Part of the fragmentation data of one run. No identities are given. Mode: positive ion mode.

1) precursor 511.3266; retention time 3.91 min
m/z (Th)   rel. int.
---------------------
190.1193   65
217.1270   52
246.9327   51
287.0810   60
287.1464   44
322.0107   48
339.0469   79
358.9015   46
369.9607   48
371.9984   100
386.4771   84
395.4762   86
401.0251   66
406.4091   49
409.0696   49
424.3462   42
433.5056   57
445.0669   73
450.8162   76
464.2506   51
477.0196   43
492.2739   47

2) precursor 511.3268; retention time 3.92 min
m/z (Th)   rel. int.
---------------------
177.1134   85
188.1007   96
221.1479   69
290.9212   81
305.0439   68
313.0447   62
330.9587   66
350.1718   60
372.8717   64
376.4627   78
377.8872   61
386.4759   99
387.4788   98
399.8689   100
422.9589   60
424.4740   75
487.4954   56
492.2855   90
507.2953   66

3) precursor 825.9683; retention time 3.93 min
m/z (Th)   rel. int.
---------------------
332.9953   10
418.9696   10
428.7849   11
431.7743   11
480.3236   8
490.9469   7
517.9088   7
519.7452   10
530.5495   7
580.0078   7
598.2788   9
599.8358   13
605.9557   9
611.2661   8
622.2947   7
623.8885   9
720.9481   6
726.1123   11
739.9059   8
822.0250   12
823.0170   14
825.9692   100

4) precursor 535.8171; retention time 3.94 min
m/z (Th)   rel. int.
---------------------
177.1149   100
193.9327   38
214.9102   37
221.1300   68
224.1256   37
227.0605   43
252.9768   43
259.1147   51
309.2009   33
331.1706   68
341.1056   59
347.1810   52
371.0488   56
391.2148   37
418.9758   41
422.7477   44
424.4676   52
497.0846   36
515.2026   39

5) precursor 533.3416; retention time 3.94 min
m/z (Th)   rel. int.
---------------------
182.9825   59
221.1423   91
265.1720   55
300.7549   54
301.1483   60
327.0860   59
347.9741   53
362.0070   64
375.0980   54
386.4723   100
392.0739   84
400.9921   67
402.8446   47
416.8687   59
433.4893   66
442.4965   56
489.4743   92
501.8854   48
507.2631   84
507.5107   51
520.7117   68
526.2935   63

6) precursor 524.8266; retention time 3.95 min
m/z (Th)   rel. int.
---------------------
239.1441   52
243.1120   43
307.0235   52
322.9466   85
324.2041   38
333.0948   42
343.8164   43
349.0186   45
366.0534   76
376.2018   58
378.9020   56
384.9256   44
394.8987   100
404.0070   40
407.1629   39
433.9608   40
442.4772   48
446.9062   65
459.2929   52
479.2305   58
508.2946   67
509.8957   38

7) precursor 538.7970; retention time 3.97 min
m/z (Th)   rel. int.
---------------------
180.9837   29
229.9187   24
239.1564   19
263.0111   16
266.1402   38
268.0120   38
289.9855   35
298.0050   29
324.9485   17
331.1680   30
369.4160   29
392.8924   23
392.9956   12
406.8379   25
439.2035   23
451.4877   37
457.9485   15
466.9010   21
482.9983   17
535.7827   74
536.2814   40
538.7916   100

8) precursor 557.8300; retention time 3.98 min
m/z (Th)   rel. int.
---------------------
177.1273   50
201.1185   71
218.0945   69
226.9656   68
261.9372   47
305.1621   67
330.9773   49
370.9978   48
372.1896   55
393.2124   100
395.0381   51
404.8816   43
435.2216   56
438.8094   44
465.2730   73
508.2742   42
551.3243   56

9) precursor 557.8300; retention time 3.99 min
m/z (Th)   rel. int.
---------------------
188.1002   100
218.1000   92
228.9485   65
228.9758   94
236.1076   64
261.1332   90
262.1323   59
295.0468   77
306.8464   77
337.1985   56
345.0150   65
348.1939   69
363.4250   69
386.4678   97
391.1862   60
409.9031   82
424.4753   74
438.2381   91
511.2027   86
517.0308   89
526.3250   68
551.3205   74

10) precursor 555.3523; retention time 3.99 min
m/z (Th)   rel. int.
---------------------
177.1108   81
179.0347   36
203.1184   39
221.1447   100
247.0112   33
266.1697   47
270.9312   56
287.1482   38
288.9974   55
340.2244   36
348.9357   37
350.9672   32
366.8546   43
391.0566   32
413.4736   37
417.0098   48
442.9884   47
479.2743   37
481.2849   38
516.9330   33
523.2805   37
531.5082   41

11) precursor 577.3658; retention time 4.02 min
m/z (Th)   rel. int.
---------------------
218.9466   63
219.1304   50
221.1364   75
235.0513   64
244.7937   50
287.1512   58
315.8491   46
343.0204   45
356.8787   48
368.4507   55
395.4810   44
395.8730   78
400.8655   47
410.8670   48
424.4739   48
428.1815   44
435.2194   58
463.2501   100
506.0824   52
515.9875   52
525.2807   68
542.8032   44

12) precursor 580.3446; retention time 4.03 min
m/z (Th)   rel. int.
---------------------
176.0101   100
177.1145   76
178.1154   72
221.1471   72
222.1364   59
260.1192   73
296.1164   59
308.9677   59
337.1261   61
364.9958   71
367.8690   69
392.9051   57
393.9817   60
479.2509   86
507.2740   93
507.9088   54
523.2867   58
524.2835   57
525.2932   90
533.2020   58
551.3033   67
566.0429   76

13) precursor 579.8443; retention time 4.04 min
m/z (Th)   rel. int.
---------------------
177.1131   94
215.0659   79
240.0988   82
284.0830   79
297.2030   61
305.1590   91
311.1461   70
326.9709   67
348.9014   90
351.1897   84
447.8075   79
467.1962   86
478.4535   65
479.2701   73
507.1900   63
507.3956   76
509.7950   100
512.1325   70
523.2617   70
531.1937   81
545.8860   65
550.1852   70

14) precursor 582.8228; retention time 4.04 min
m/z (Th)   rel. int.
---------------------
188.1121   19
237.0916   20
250.9903   18
277.1090   26
299.0113   15
322.8865   13
362.9394   12
391.1869   12
394.0018   14
461.0022   21
464.2755   13
470.2195   19
479.9639   22
494.9946   14
497.2238   13
519.1579   13
523.2675   16
552.3089   13
579.8206   28
580.8234   13
581.3069   15
582.8226   100

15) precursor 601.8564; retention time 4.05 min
m/z (Th)   rel. int.
---------------------
188.1009   46
199.1239   57
200.1341   50
221.1359   100
233.0432   55
250.9327   46
287.1418   51
310.2222   51
327.2228   50
342.2218   34
347.1666   44
397.3181   39
398.8169   33
463.2554   34
477.9667   41
479.0568   34
481.2675   47
521.5628   47
524.9244   37
525.2727   34
569.3151   47
595.3294   36

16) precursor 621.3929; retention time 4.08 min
m/z (Th)   rel. int.
---------------------
166.0878   42
177.1095   88
190.0422   39
221.1377   100
222.1404   53
223.1498   36
279.1549   36
287.1476   41
305.1701   33
327.2044   34
331.1628   49
346.9812   42
370.2372   34
371.2256   39
423.2649   36
427.7825   52
474.9850   31
477.9830   49
501.0735   45
540.0280   38
569.3101   33
595.3209   33

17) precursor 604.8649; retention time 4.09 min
m/z (Th)   rel. int.
---------------------
263.1516   51
275.1301   55
283.1801   60
292.1234   64
360.9339   64
387.0721   56
406.8883   52
416.4288   73
426.8573   67
441.1151   100
444.0580   52
458.3797   57
467.3660   60
523.2728   68
526.2587   74
530.8444   54
534.2100   60
548.7991   58
560.4774   93
567.3753   57
568.9487   62
602.3420   78

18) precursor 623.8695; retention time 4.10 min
m/z (Th)   rel. int.
---------------------
177.1136   8
188.1050   9
205.9808   10
221.1449   15
239.1469   8
263.1494   9
265.1674   9
327.2028   11
413.2569   9
414.0382   10
437.2361   9
447.0688   10
461.2314   8
491.9393   8
496.4892   14
536.2827   10
547.8779   11
571.8853   8
585.0749   8
587.2719   9
590.0204   9
622.0267   100

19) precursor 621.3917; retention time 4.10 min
m/z (Th)   rel. int.
---------------------
219.1188   100
221.1365   73
263.1371   81
310.9585   64
327.2434   93
375.2398   51
391.4039   72
395.9673   67
423.1515   59
464.9905   55
466.0792   57
474.8648   58
484.9119   53
492.9218   97
496.9089   65
503.9792   53
522.7514   56
524.1522   56
529.4650   56
550.1952   67
583.1313   59
592.3516   56

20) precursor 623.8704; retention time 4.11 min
m/z (Th)   rel. int.
---------------------
199.1252   15
221.1370   17
255.0462   9
274.1081   11
276.1233   7
296.2027   7
342.9533   9
351.1828   9
354.8021   8
393.2108   7
419.2232   8
453.9315   9
475.9821   8
483.1097   11
507.2674   8
511.5569   14
523.2578   10
526.9693   11
530.9409   7
532.9617   11
540.0005   7
622.0272   100

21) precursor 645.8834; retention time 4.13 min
m/z (Th)   rel. int.
---------------------
188.1045   77
199.0959   49
237.1280   69
239.1461   59
239.2233   51
263.9375   73
283.1702   50
388.2495   49
438.9701   60
459.3022   54
473.9362   46
476.4560   68
477.0154   45
479.2422   48
484.2416   54
522.9962   62
523.2800   65
532.8927   51
561.5671   62
599.9938   57
611.3298   100
617.3964   48

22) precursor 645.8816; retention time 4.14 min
m/z (Th)   rel. int.
---------------------
216.1434   54
266.1637   53
301.0785   42
309.9233   60
329.1953   56
371.2271   42
397.2560   51
435.2156   76
466.6764   47
466.8777   78
470.1942   78
476.8702   46
480.4704   58
483.0428   57
523.8604   59
526.8060   55
527.9160   65
545.9869   47
570.9053   42
573.3519   59
588.9617   51
634.7540   100

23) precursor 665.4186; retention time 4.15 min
m/z (Th)   rel. int.
---------------------
179.1155   58
199.0932   72
210.1172   75
219.1215   78
221.1362   61
221.1565   100
265.1599   84
276.9198   89
283.1700   56
311.1940   55
377.0932   52
437.9039   85
442.2744   59
458.8390   63
466.8565   83
497.8867   51
532.8033   67
545.9905   53
604.7869   72
606.3774   52
613.3628   87
651.3986   50

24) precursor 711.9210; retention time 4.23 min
m/z (Th)   rel. int.
---------------------
177.1144   64
221.1324   42
253.0108   74
265.1708   100
291.2000   49
333.9560   44
409.3683   47
462.8663   39
496.9214   36
514.0158   64
515.8817   44
527.9760   46
546.8557   37
550.0305   35
565.0328   38
569.4915   36
590.0066   38
604.6403   42
622.1394   39
675.1305   40
675.8067   43
685.4103   43

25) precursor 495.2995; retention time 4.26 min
m/z (Th)   rel. int.
---------------------
177.1143   37
185.9348   56
257.9904   34
269.0330   32
287.1081   31
309.2071   31
325.0982   32
365.1941   42
380.7861   44
382.7619   40
385.1218   46
389.0881   34
394.8484   28
437.2338   100
438.0685   45
438.2306   33
467.2518   64
481.9229   41

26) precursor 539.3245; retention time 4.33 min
m/z (Th)   rel. int.
---------------------
175.0938   74
195.0620   46
208.1051   45
218.0962   54
221.1413   100
229.1647   55
242.9488   46
261.1332   49
262.8911   46
312.0265   49
328.6606   46
372.2344   46
393.9667   55
433.4758   68
434.9642   49
442.9370   48
451.9961   49
463.2535   46
479.2584   45
506.9825   48
507.2615   53
529.2918   67

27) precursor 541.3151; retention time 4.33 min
m/z (Th)   rel. int.
---------------------
177.1073   86
221.1414   81
243.1157   77
265.1692   52
287.1411   65
294.1443   54
305.1618   100
344.0066   55
345.2037   57
349.1762   76
361.1868   72
393.2054   52
397.2412   56
426.1128   55
433.4968   82
437.2388   76
468.2369   53
479.2521   81
490.2442   65

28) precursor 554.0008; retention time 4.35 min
m/z (Th)   rel. int.
---------------------
188.1022   69
203.0221   65
243.1166   74
262.1229   80
265.1772   71
298.9640   67
336.1614   83
340.1722   89
383.0281   62
395.4822   69
397.2456   66
407.9811   65
424.9731   77
428.9001   63
437.2396   100
449.0388   63
460.2328   65
482.7885   77
494.4904   74
496.9280   71
525.2819   71
537.4817   98

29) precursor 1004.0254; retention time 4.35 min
m/z (Th)   rel. int.
---------------------
223.1048   13
281.0995   14
406.2544   12
436.0433   14
448.5226   16
464.4946   15
468.3781   13
486.4331   10
540.0289   9
585.5860   11
625.9341   10
647.9887   11
672.8298   13
689.0477   9
744.4537   9
751.0423   9
829.9945   8
921.9893   11
943.9929   100
944.9907   24
946.3555   10
995.9493   9

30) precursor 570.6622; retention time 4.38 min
m/z (Th)   rel. int.
---------------------
188.1082   62
218.0994   58
221.1416   57
232.1318   65
240.1073   74
323.0725   54
325.1180   51
327.2048   52
381.7023   85
386.9795   55
393.2070   76
411.8378   56
435.2260   63
441.0913   50
442.7322   77
479.2467   81
499.0034   56
500.1613   60
503.2972   59
507.9880   64
508.2798   100
547.0335   62

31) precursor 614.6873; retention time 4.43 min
m/z (Th)   rel. int.
---------------------
177.1128   100
254.1416   55
263.1498   50
287.1437   94
293.9914   50
371.2272   61
397.2401   68
405.7216   71
436.1670   52
453.0341   52
468.2517   60
490.2481   55
523.2700   53
546.2563   55
552.0333   49
566.1218   55
572.4649   55
614.6819   87

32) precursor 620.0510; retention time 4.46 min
m/z (Th)   rel. int.
---------------------
201.9684   63
239.1532   50
266.1618   64
414.1075   57
431.8903   48
449.0773   44
463.0438   72
467.9045   44
470.9935   100
492.7373   60
502.1276   68
503.0068   43
514.7563   48
550.4416   60
565.0649   47
569.3116   70
580.0861   67
586.2982   60
590.5261   82
599.9850   84
600.9830   59
601.5075   68

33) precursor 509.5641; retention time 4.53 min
m/z (Th)   rel. int.
---------------------
160.0435   65
232.1277   65
246.1378   59
265.9706   57
289.0814   86
315.8240   71
345.0291   85
345.8562   58
349.1795   64
350.9897   49
359.6965   81
359.8784   58
419.2309   70
431.5052   59
432.1118   69
437.2397   100
442.4681   84
467.1432   84
481.2659   79
491.4791   60

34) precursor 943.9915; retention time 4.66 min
m/z (Th)   rel. int.
---------------------
254.1336   5
327.0383   8
350.9390   6
359.1981   7
395.9921   8
425.4863   8
442.4828   7
446.0105   6
475.0287   4
489.2801   8
599.0326   9
646.0095   5
705.2768   5
715.9869   6
722.5613   6
749.7296   10
756.0345   9
850.9489   5
901.9366   7
921.9773   5
940.9875   5
943.9949   100

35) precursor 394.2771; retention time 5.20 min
m/z (Th)   rel. int.
---------------------
208.8677   11
219.0854   11
225.0931   9
227.1395   8
228.9478   5
232.1697   100
233.1746   7
234.1723   6
240.9621   6
245.0803   12
257.0222   9
261.0945   7
311.2129   7
323.2152   6
332.9773   7
334.7856   6
392.2233   6

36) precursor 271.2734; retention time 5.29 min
m/z (Th)   rel. int.
---------------------
208.1791   29
212.2424   16
226.0860   21
230.2445   11
240.2302   80
240.8537   15
241.2392   30
251.1205   22
254.2454   10
255.2493   15
256.2631   100

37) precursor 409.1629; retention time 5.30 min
m/z (Th)   rel. int.
---------------------
206.9980   13
217.1739   9
230.9335   7
238.9151   7
246.9919   7
256.9638   9
285.8701   6
289.1008   9
290.1900   13
298.9433   10
306.1689   6
307.2074   8
333.1400   7
354.9980   7
355.0212   12
409.1618   100

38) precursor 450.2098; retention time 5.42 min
m/z (Th)   rel. int.
---------------------
188.1467   28
190.1369   8
206.8908   7
210.1220   9
211.1332   9
219.1491   9
250.9015   11
268.9117   8
270.1375   10
287.0760   7
307.1092   11
330.1774   33
331.1752   15
362.8792   6
368.9890   8
371.1682   6
389.3005   7
390.1887   100
391.1960   13
393.2371   8
447.2941   7
450.2116   51

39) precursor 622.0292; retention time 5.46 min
m/z (Th)   rel. int.
---------------------
283.9798   19
319.1103   12
337.2053   12
337.2308   17
370.8725   10
372.0913   13
375.2119   17
392.9463   12
397.0494   13
397.7928   13
415.9423   11
472.0188   11
493.4101   13
494.0257   12
504.7743   15
509.8633   15
522.9810   12
540.0027   29
540.1116   19
562.9616   11
599.6503   15
622.0245   100

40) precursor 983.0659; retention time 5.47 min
m/z (Th)   rel. int.
---------------------
239.1041   13
241.0667   17
375.0825   14
420.9097   20
472.8587   11
556.7845   17
679.8214   22
715.7544   20
716.0770   15
727.0079   15
727.5484   11
731.7001   12
738.8104   12
800.6423   15
824.9013   13
825.0856   17
848.1292   17
866.8809   12
890.7036   13
922.0190   100
923.9993   12
979.6480   13

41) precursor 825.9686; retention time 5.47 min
m/z (Th)   rel. int.
---------------------
295.9939   16
303.1440   14
439.0525   11
494.7843   17
510.9814   13
529.0964   13
542.8903   14
551.0178   10
575.7307   20
596.9252   24
613.0193   11
624.7721   15
641.8085   18
645.0634   23
652.9006   16
667.1483   9
678.9331   11
714.1548   15
728.9700   13
822.0146   20
823.0095   21
825.9767   100

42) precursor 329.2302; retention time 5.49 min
m/z (Th)   rel. int.
---------------------
174.9802   7
223.1045   6
255.1031   7
269.9521   8
284.3155   7
299.2246   7
312.9856   8
313.0946   5
327.1729   6
327.2416   7
329.2308   100

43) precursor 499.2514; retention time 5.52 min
m/z (Th)   rel. int.
---------------------
219.1746   13
284.2058   8
287.0673   5
292.8954   7
322.8843   15
359.0968   13
377.1319   6
389.2193   11
406.2070   5
428.1478   5
428.9791   5
430.8577   10
437.2155   9
445.0011   14
453.9431   6
463.7627   7
483.8047   9
499.2532   100

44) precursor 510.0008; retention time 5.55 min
m/z (Th)   rel. int.
---------------------
203.1414   19
229.0773   16
243.1095   20
270.9090   16
287.1566   20
288.9000   18
307.9891   18
312.9523   22
327.0800   21
331.1216   17
348.9750   19
386.9384   16
395.4824   100
404.9973   19
424.3636   28
424.4716   17
424.9816   15
427.0838   15
442.4840   36
448.4069   24
454.9441   16
507.4917   16

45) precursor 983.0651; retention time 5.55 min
m/z (Th)   rel. int.
---------------------
307.9569   15
404.8416   20
514.4573   20
566.4136   26
578.9987   12
616.8224   10
633.6575   14
637.8796   13
723.7433   12
732.9455   12
754.7261   19
767.9359   13
838.8620   12
863.8047   10
875.0001   11
889.0213   16
921.0947   12
922.0143   100
923.0160   16
928.1641   11
963.2063   12
981.2496   12

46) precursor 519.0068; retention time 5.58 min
m/z (Th)   rel. int.
---------------------
216.1832   52
248.9953   44
260.9326   42
274.9505   69
298.0182   42
308.9461   52
333.1647   43
339.1964   60
342.0110   61
346.8677   40
347.9054   39
364.9150   54
388.0051   58
400.8157   61
401.0910   56
404.4851   45
417.0242   50
424.4826   93
427.2122   45
433.4918   63
442.4883   100
480.4749   59

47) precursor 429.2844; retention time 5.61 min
m/z (Th)   rel. int.
---------------------
246.9175   8
264.9225   11
268.9170   23
276.9802   5
282.8474   8
334.8707   10
337.0231   18
338.8660   17
365.2670   8
409.1812   12
427.1971   15
429.2812   100

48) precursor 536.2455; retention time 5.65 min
m/z (Th)   rel. int.
---------------------
214.1562   46
215.1639   26
217.0452   13
239.9554   18
267.9341   13
297.1682   11
338.9405   12
350.1793   11
356.1918   11
358.1987   12
358.9727   14
366.8521   12
380.8835   12
416.2039   75
436.7709   13
459.9382   11
464.1072   13
476.2243   100
477.2365   25
492.9228   12
534.3239   15
536.2379   59

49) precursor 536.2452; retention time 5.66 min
m/z (Th)   rel. int.
---------------------
177.1177   8
185.1159   14
214.1610   46
232.1656   12
273.0295   8
287.1172   8
310.1934   7
313.0432   11
329.1730   7
333.1253   7
356.1878   30
357.1875   11
416.1990   28
417.1983   12
427.0374   7
476.2259   100
477.2224   17
477.2509   13
478.2224   10
513.7889   7
533.3147   7
536.2430   40

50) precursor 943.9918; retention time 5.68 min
m/z (Th)   rel. int.
---------------------
223.1170   10
296.8942   7
338.1940   8
375.4162   9
386.4743   9
424.4819   7
438.7272   6
465.0515   10
479.1992   9
502.7574   6
609.0974   8
672.2738   7
684.6343   11
717.1306   8
750.8993   8
751.9186   8
782.9765   7
816.8858   8
870.9612   9
902.0154   7
929.2072   7
944.0012   100

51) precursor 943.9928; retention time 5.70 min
m/z (Th)   rel. int.
---------------------
284.9819   9
368.9652   6
383.4711   10
410.4464   9
419.2467   8
426.9941   6
450.0083   10
507.1470   10
553.0070   9
583.0511   8
589.4736   8
633.0201   7
658.7969   8
692.7612   8
706.8114   8
707.6713   7
740.8334   7
755.9397   7
762.8348   9
902.0006   9
902.1528   8
943.9916   100

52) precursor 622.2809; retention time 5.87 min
m/z (Th)   rel. int.
---------------------
171.1319   10
225.0047   15
240.1811   50
252.8821   11
262.1573   26
294.9181   13
295.1619   13
323.1784   14
384.9864   10
393.2044   12
436.4004   14
436.9839   14
442.2240   34
449.2190   15
453.2552   11
502.2421   40
540.0134   13
541.0132   14
562.2598   100
563.2620   61
564.2615   17
622.2841   69

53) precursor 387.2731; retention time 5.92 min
m/z (Th)   rel. int.
---------------------
216.1255   7
241.1297   7
242.1546   6
247.1784   9
254.0625   4
256.1615   5
271.2439   3
273.1703   5
275.9341   6
287.0560   11
321.2939   7
330.1994   5
331.0314   6
331.2068   5
385.2639   9
387.2742   100

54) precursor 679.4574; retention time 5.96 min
m/z (Th)   rel. int.
---------------------
205.9701   8
216.9009   11
241.0038   8
293.8085   6
350.9268   7
351.3032   7
352.2794   8
353.2734   6
369.3081   8
378.3185   7
390.6528   9
414.8236   8
423.2003   7
467.0821   8
506.9710   6
556.9600   7
559.2585   8
580.9860   6
597.9512   8
617.4329   10
639.8570   7
679.4551   100

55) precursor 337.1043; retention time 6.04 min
m/z (Th)   rel. int.
---------------------
170.8553   6
202.9123   7
224.1158   5
227.0639   6
254.1822   9
256.2637   16
288.8395   8
296.1204   11
297.2821   5
302.2443   5
311.1528   5
314.1437   3
337.1046   100

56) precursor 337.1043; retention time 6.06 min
m/z (Th)   rel. int.
---------------------
186.9225   5
243.0976   6
256.2638   11
257.1673   4
266.9260   8
283.0792   6
286.0753   8
296.9431   6
337.1069   100

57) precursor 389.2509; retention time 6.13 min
m/z (Th)   rel. int.
---------------------
226.9482   10
229.0019   8
247.1224   13
294.9247   8
309.2118   9
312.9742   10
314.2269   12
326.2998   10
340.0566   8
359.2331   9
362.3012   9
364.9054   9
371.0228   8
371.1601   8
374.9012   7
376.9610   6
389.2492   100

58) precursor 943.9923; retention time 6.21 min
m/z (Th)   rel. int.
---------------------
228.0194   8
404.0194   9
406.2360   11
424.4755   15
497.2360   11
498.9951   9
560.9162   11
614.0493   11
615.3734   10
623.9980   8
664.6380   10
682.6271   10
683.6594   9
720.7474   9
743.9533   12
772.2568   12
784.0463   9
784.8753   9
794.3420   10
824.1526   13
885.3696   10
943.9960   100

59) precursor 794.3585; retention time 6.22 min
m/z (Th)   rel. int.
---------------------
238.1785   6
256.9510   6
269.1507   6
292.2015   13
295.1683   6
370.0513   6
379.2696   9
405.0674   6
431.1918   8
447.8321   6
486.0422   8
546.0280   9
571.0552   10
603.0529   8
614.2936   8
615.0876   9
674.3560   7
700.9764   9
734.3319   64
734.7189   9
735.3312   28
794.3580   100

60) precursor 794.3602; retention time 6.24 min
m/z (Th)   rel. int.
---------------------
275.1749   4
292.2082   11
352.2248   5
371.1521   7
412.2457   8
445.2777   6
452.0049   6
453.3374   5
466.1642   6
508.2039   8
536.1481   7
555.0394   5
603.1193   5
614.3056   6
639.1580   5
674.3107   12
675.3132   8
695.0021   6
734.3408   36
735.3387   19
737.3624   5
794.3535   100

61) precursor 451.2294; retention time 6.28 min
m/z (Th)   rel. int.
---------------------
188.9478   7
194.1544   6
252.9551   7
268.9948   5
298.1933   6
323.9311   5
337.1989   6
352.1524   6
353.2429   12
354.2441   6
358.1675   5
360.8235   6
368.2291   4
369.1532   7
370.1595   4
378.9845   7
379.1515   5
389.1635   5
398.3991   4
423.1645   5
431.2902   6
451.2302   100

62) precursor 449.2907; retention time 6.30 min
m/z (Th)   rel. int.
---------------------
185.0937   4
191.1429   5
199.1253   6
225.1019   29
226.1028   6
236.9660   4
242.1264   36
243.1314   5
268.1054   45
269.1053   10
285.1327   5
286.1331   6
324.2083   100
325.2072   24
326.2185   4
326.7723   3
350.1856   90
351.1906   27
353.2492   57
354.2508   4
367.2096   9
446.3128   5

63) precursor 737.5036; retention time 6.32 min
m/z (Th)   rel. int.
---------------------
198.0579   5
281.9909   5
290.8802   5
305.0271   5
316.1915   8
325.1852   4
349.1622   8
451.4958   6
494.2491   10
500.6608   6
515.5288   4
556.7016   5
563.0251   6
594.8151   6
645.1890   5
647.0308   5
658.9691   6
680.9833   5
696.9940   5
726.8294   5
734.3313   10
737.5034   100

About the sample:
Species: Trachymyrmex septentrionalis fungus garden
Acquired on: maXis
Study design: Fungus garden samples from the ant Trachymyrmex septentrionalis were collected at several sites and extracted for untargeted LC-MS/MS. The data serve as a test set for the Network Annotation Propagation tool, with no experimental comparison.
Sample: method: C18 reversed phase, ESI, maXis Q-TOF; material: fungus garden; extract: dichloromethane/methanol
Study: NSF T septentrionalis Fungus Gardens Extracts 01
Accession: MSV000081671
